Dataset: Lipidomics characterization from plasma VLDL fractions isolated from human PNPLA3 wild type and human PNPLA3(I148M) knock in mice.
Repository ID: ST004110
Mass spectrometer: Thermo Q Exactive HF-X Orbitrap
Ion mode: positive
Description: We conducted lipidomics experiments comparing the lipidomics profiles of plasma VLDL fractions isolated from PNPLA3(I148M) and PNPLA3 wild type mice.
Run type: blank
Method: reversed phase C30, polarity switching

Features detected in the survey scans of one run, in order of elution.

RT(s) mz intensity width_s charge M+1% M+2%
964 414.270 1.2e5 47 - - -
964 355.245 1.1e5 11 - - -
964 212.176 1.0e5 13 - - -
964 409.372 9.4e4 15 - - -
964 245.161 9.0e4 6 - - -
964 368.316 8.3e4 7 - - -
965 578.660 1.3e5 6 - - -
965 240.190 1.2e5 4 - - -
965 246.243 9.7e4 17 - - -
966 248.187 9.9e4 15 - - -
966 337.198 9.8e4 6 - - -
966 277.202 1.2e5 25 - - -
966 210.098 1.1e5 16 - - -
966 341.230 1.0e5 12 - - -
966 294.227 1.0e5 9 - - -
967 381.149 1.1e5 18 - - -
967 302.234 9.8e4 9 - - -
968 286.238 1.0e5 10 - - -
968 311.208 9.2e4 7 - - -
968 440.385 7.9e4 6 - - -
970 275.277 8.6e4 5 - - -
971 228.117 9.5e4 11 - - -
971 241.155 7.9e4 4 - - -
972 860.252 2.0e5 7 1 77 -
972 228.146 1.3e5 109 - - -
973 859.252 2.2e5 7 - - -
973 343.246 1.3e5 32 - - -
973 885.267 1.2e5 5 - - -
973 321.203 1.0e5 8 - - -
973 313.235 1.0e5 10 - - -
973 265.177 1.1e5 25 - - -
973 224.870 1.1e5 11 - - -
973 430.364 1.0e5 14 - - -
973 222.171 8.9e4 8 - - -
973 292.014 8.5e4 13 - - -
973 633.630 8.3e4 5 - - -
973 329.157 8.2e4 9 - - -
974 668.618 1.4e5 58 - - -
974 373.183 1.1e5 17 - - -
974 242.161 9.2e4 11 - - -
